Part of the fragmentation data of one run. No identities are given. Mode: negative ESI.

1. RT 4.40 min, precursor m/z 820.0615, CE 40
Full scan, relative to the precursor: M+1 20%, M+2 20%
59.0139 <67>
115.9660 <3>
141.0171 <94>
164.0389 <26>
201.0715 <42>
202.0788 <100>
203.0272 <3>
203.0869 <89>
223.0205 <17>
246.0426 <12>
246.9806 <22>
305.0229 <29>
328.9845 <11>
387.0251 <7>
410.9883 <13>

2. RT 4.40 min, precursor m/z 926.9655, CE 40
59.0140 <24>
141.0166 <23>
188.9399 <28>
201.0719 <35>
202.0788 <100>
203.0868 <86>
206.9503 <11>
229.9240 <3>
246.9810 <4>
270.9428 <32>
352.9460 <33>
352.9950 <5>
400.8661 <7>
434.9483 <9>
516.9528 <16>
564.8664 <3>
598.9507 <28>
680.9585 <6>

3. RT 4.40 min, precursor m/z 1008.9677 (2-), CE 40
59.0139 <18>
69.4076 <3>
141.0171 <16>
180.8426 <3>
188.9397 <18>
201.0716 <36>
202.0788 <95>
203.0868 <100>
206.9489 <5>
246.9836 <4>
270.9430 <54>
352.9460 <45>
400.8697 <9>
434.9506 <33>
516.9503 <6>
598.9554 <21>
680.9578 <29>
762.9645 <7>

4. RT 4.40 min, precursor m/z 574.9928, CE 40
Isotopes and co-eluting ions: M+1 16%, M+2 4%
59.0139 <82>
141.0171 <80>
164.0394 <3>
164.9793 <3>
165.0408 <2>
182.9892 <6>
201.0716 <17>
202.0788 <45>
203.0213 <2>
203.0869 <45>
246.9543 <2>
246.9813 <100>
247.0472 <2>
309.0999 <2>
328.9332 <2>
328.9847 <99>
329.0361 <3>
410.9882 <16>

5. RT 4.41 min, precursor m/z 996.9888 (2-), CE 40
54.6032 <3>
56.8874 <2>
59.0139 <19>
61.6712 <2>
139.2296 <3>
141.0169 <19>
201.0713 <31>
202.0788 <100>
203.0869 <80>
223.0230 <3>
296.2883 <3>
376.9075 <8>
458.9083 <5>
622.9249 <3>
1157.3007 <3>
1419.3585 <3>

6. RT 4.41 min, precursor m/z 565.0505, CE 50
59.0140 <5>
111.0378 <3>
201.0716 <27>
202.0788 <100>
203.0870 <87>
219.0809 <5>

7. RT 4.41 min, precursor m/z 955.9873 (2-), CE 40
53.1232 <3>
59.0140 <28>
91.6127 <3>
92.2729 <3>
128.6323 <4>
134.8199 <3>
141.0171 <28>
149.6440 <3>
175.3501 <3>
201.0714 <34>
202.0788 <100>
203.0871 <88>
347.9747 <3>
376.9072 <9>
458.9066 <4>
540.9203 <5>
1043.6333 <3>
1739.2377 <3>

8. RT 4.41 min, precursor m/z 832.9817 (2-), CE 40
59.0139 <28>
64.6459 <3>
75.9172 <2>
78.1226 <3>
141.0172 <23>
152.9889 <3>
168.2221 <3>
201.0718 <35>
202.0788 <100>
203.0869 <77>
254.2145 <3>
376.9085 <11>
458.9142 <5>
493.9086 <3>
522.7620 <3>
540.9163 <4>

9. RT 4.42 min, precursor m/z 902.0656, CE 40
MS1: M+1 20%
59.0139 <54>
141.0171 <86>
164.0387 <13>
201.0479 <4>
201.0716 <30>
202.0788 <100>
202.1028 <4>
203.0870 <77>
223.0205 <9>
246.0427 <6>
246.9819 <16>
305.0238 <21>
328.9839 <10>
387.0265 <16>
410.0450 <4>
410.9877 <13>
466.4368 <3>
492.0518 <3>

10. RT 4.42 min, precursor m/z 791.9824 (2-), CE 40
52.3822 <3>
57.8601 <3>
59.0139 <27>
61.0857 <3>
71.2620 <3>
124.2597 <3>
140.8077 <3>
141.0171 <21>
201.0719 <35>
202.0788 <100>
202.1028 <4>
203.0870 <88>
294.9059 <5>
345.3576 <3>
376.9086 <10>
540.9143 <6>
658.8226 <3>
1099.5699 <3>

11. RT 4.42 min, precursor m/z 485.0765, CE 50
59.0139 <85>
141.0172 <66>
201.0714 <34>
202.0788 <100>
203.0874 <73>
223.0199 <5>
305.1908 <3>

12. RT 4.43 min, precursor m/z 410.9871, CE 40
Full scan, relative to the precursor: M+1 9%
57.9111 <2>
59.0139 <95>
79.1124 <2>
106.0062 <3>
136.1790 <2>
141.0170 <68>
164.0383 <5>
165.0420 <4>
182.9891 <6>
201.0715 <23>
202.0788 <73>
202.9792 <3>
203.0871 <67>
246.9543 <2>
246.9813 <100>
247.0141 <4>
328.9835 <23>

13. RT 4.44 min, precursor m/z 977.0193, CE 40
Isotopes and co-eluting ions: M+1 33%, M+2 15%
59.0139 <52>
100.0559 <3>
141.0172 <98>
191.2151 <3>
201.0712 <33>
202.0788 <100>
203.0517 <4>
203.0872 <87>
221.8285 <3>
223.0201 <12>
243.0266 <3>
305.0242 <24>
323.2960 <3>
387.0271 <29>
391.7758 <3>
400.8690 <4>
469.0288 <13>
551.0333 <4>

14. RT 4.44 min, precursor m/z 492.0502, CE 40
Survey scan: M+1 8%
59.0139 <87>
137.9184 <3>
141.0169 <81>
142.0214 <3>
164.0389 <7>
165.0434 <5>
179.7940 <3>
182.9888 <7>
201.0716 <30>
202.0788 <97>
202.1030 <5>
203.0870 <85>
246.9811 <100>
247.0443 <3>
317.2815 <3>
328.9845 <77>
329.0358 <4>
410.9875 <4>

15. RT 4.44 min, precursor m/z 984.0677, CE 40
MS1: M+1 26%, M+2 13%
59.0139 <31>
141.0172 <53>
150.8492 <3>
164.0393 <7>
201.0719 <37>
202.0788 <100>
202.8694 <3>
203.0872 <90>
223.0223 <7>
246.9824 <14>
263.1919 <3>
305.0229 <14>
328.9856 <8>
387.0284 <10>
607.2444 <3>

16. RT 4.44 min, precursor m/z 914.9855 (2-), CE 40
59.0139 <21>
72.1617 <3>
124.7923 <3>
141.0170 <20>
201.0712 <32>
202.0788 <100>
203.0868 <77>
223.0223 <3>
376.9083 <5>

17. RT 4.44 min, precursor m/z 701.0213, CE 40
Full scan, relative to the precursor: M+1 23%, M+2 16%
59.0139 <31>
127.0014 <18>
141.0172 <40>
143.0023 <3>
201.0709 <31>
202.0788 <100>
203.0873 <76>
209.0044 <3>
222.9739 <3>
223.0210 <9>
291.0082 <9>
305.0247 <7>
373.0105 <6>

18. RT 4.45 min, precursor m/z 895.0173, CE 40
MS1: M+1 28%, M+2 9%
59.0139 <57>
71.0267 <3>
141.0172 <92>
201.0721 <33>
202.0788 <100>
203.0872 <80>
223.0203 <12>
253.8913 <3>
305.0232 <30>
357.2939 <3>
387.0262 <26>
400.8646 <4>
469.0304 <6>

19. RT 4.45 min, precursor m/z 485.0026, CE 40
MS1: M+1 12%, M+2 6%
59.0139 <79>
75.0091 <3>
140.0349 <3>
141.0170 <82>
198.8532 <4>
201.0718 <36>
202.0788 <100>
203.0871 <82>
223.0208 <8>
342.8488 <3>

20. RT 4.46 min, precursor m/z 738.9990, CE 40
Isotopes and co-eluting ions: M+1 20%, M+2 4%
59.0139 <47>
141.0171 <65>
164.9787 <3>
182.9892 <4>
201.0714 <11>
202.0788 <28>
203.0328 <1>
203.0874 <26>
246.9475 <1>
246.9553 <1>
246.9814 <100>
328.9848 <54>
329.0366 <1>
410.9878 <69>
492.9909 <10>

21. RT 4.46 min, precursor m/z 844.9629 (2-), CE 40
59.0138 <18>
131.0107 <3>
141.0172 <15>
188.9392 <13>
201.0711 <33>
202.0788 <100>
202.9772 <4>
203.0869 <89>
205.5632 <3>
246.9815 <3>
270.9424 <22>
352.9466 <23>
400.8700 <8>
434.9499 <8>
516.9528 <9>
598.9546 <18>
606.9756 <3>
977.9273 <4>

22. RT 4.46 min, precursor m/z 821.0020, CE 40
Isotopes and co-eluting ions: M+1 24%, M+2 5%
59.0139 <37>
102.8576 <1>
115.0625 <1>
140.9965 <1>
141.0170 <65>
164.9785 <2>
182.9889 <4>
201.0717 <10>
202.0788 <41>
202.9803 <1>
203.0869 <33>
246.9556 <1>
246.9812 <100>
328.9338 <1>
328.9838 <44>
410.9871 <70>
492.9889 <19>
574.9955 <7>

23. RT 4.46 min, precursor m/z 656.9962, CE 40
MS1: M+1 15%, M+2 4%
59.0139 <60>
141.0171 <69>
142.0199 <1>
164.0387 <1>
164.9784 <2>
182.9892 <5>
201.0715 <11>
202.0788 <36>
203.0871 <29>
246.9558 <1>
246.9815 <100>
328.9333 <2>
328.9847 <78>
329.0359 <2>
410.9877 <44>

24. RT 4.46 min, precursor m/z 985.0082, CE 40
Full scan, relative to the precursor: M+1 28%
59.0139 <29>
61.9886 <3>
141.0171 <63>
164.9783 <4>
178.8846 <3>
182.9885 <3>
201.0717 <25>
202.0788 <72>
203.0870 <69>
246.9814 <100>
247.0143 <5>
270.9405 <3>
328.9846 <51>
410.9873 <41>
492.9927 <31>
574.9954 <27>
606.9261 <2>
656.9996 <16>

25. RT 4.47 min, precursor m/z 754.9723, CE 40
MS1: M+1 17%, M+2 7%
59.0138 <24>
141.0170 <24>
146.1472 <3>
147.8408 <2>
201.0713 <35>
202.0788 <100>
203.0869 <83>
246.9811 <40>
307.2526 <3>
328.9846 <18>
410.9881 <27>
457.8543 <2>
492.9908 <5>

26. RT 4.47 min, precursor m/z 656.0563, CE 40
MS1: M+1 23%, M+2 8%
59.0140 <25>
62.9912 <3>
141.0170 <29>
164.0392 <9>
201.0714 <27>
202.0788 <100>
203.0870 <80>
223.0208 <3>
246.0422 <5>
246.9817 <7>
305.0223 <2>
325.7801 <3>
328.9844 <5>
410.9902 <5>
419.1933 <2>

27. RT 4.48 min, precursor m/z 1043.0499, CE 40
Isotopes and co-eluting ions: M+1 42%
59.0139 <17>
75.9443 <2>
141.0169 <30>
201.0714 <31>
202.0788 <100>
202.1029 <5>
203.0273 <3>
203.0512 <4>
203.0868 <84>
218.0354 <3>
295.3231 <3>
305.0230 <5>
387.0273 <9>
469.0298 <4>
623.9669 <3>
876.5968 <2>

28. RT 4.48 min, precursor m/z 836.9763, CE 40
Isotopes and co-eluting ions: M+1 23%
52.9688 <2>
59.0139 <19>
141.0168 <24>
201.0718 <29>
201.8868 <3>
202.0788 <100>
203.0292 <3>
203.0869 <79>
246.9812 <36>
328.9851 <15>
358.0270 <3>
410.9878 <19>
492.9911 <6>
537.2836 <2>
606.9132 <3>

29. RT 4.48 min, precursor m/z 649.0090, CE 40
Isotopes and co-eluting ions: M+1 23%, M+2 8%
59.0139 <51>
64.8827 <3>
64.8959 <2>
141.0171 <69>
201.0713 <31>
202.0788 <100>
203.0318 <3>
203.0868 <85>
223.0186 <14>
305.0221 <17>
336.6790 <2>
387.0266 <3>

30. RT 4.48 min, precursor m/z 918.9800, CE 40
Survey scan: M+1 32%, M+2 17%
59.0140 <11>
61.9886 <3>
89.9969 <3>
104.8962 <3>
141.0167 <25>
201.0715 <33>
202.0580 <4>
202.0788 <100>
202.1029 <4>
203.0290 <4>
203.0869 <86>
246.9815 <32>
328.9830 <14>
410.9878 <15>
489.6696 <3>
492.9893 <9>
574.2159 <3>
574.9919 <3>

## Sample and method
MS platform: Thermo Orbitrap Exploris 120
Sample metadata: run type: pooled QC; material: Tumor cells; chromatography: HILIC; Atlantis Premier BEH Z-HILIC Column (2.1 × 100 mm, 1.7 μm)
Study: Metabolic Flux Analysis of Glycolysis and the Pentose Phosphate Pathway Using U-¹³C-Glucose Stable Isotope Tracing in Wild-type and sgTIGAR HT-29 Cl.16E Cells
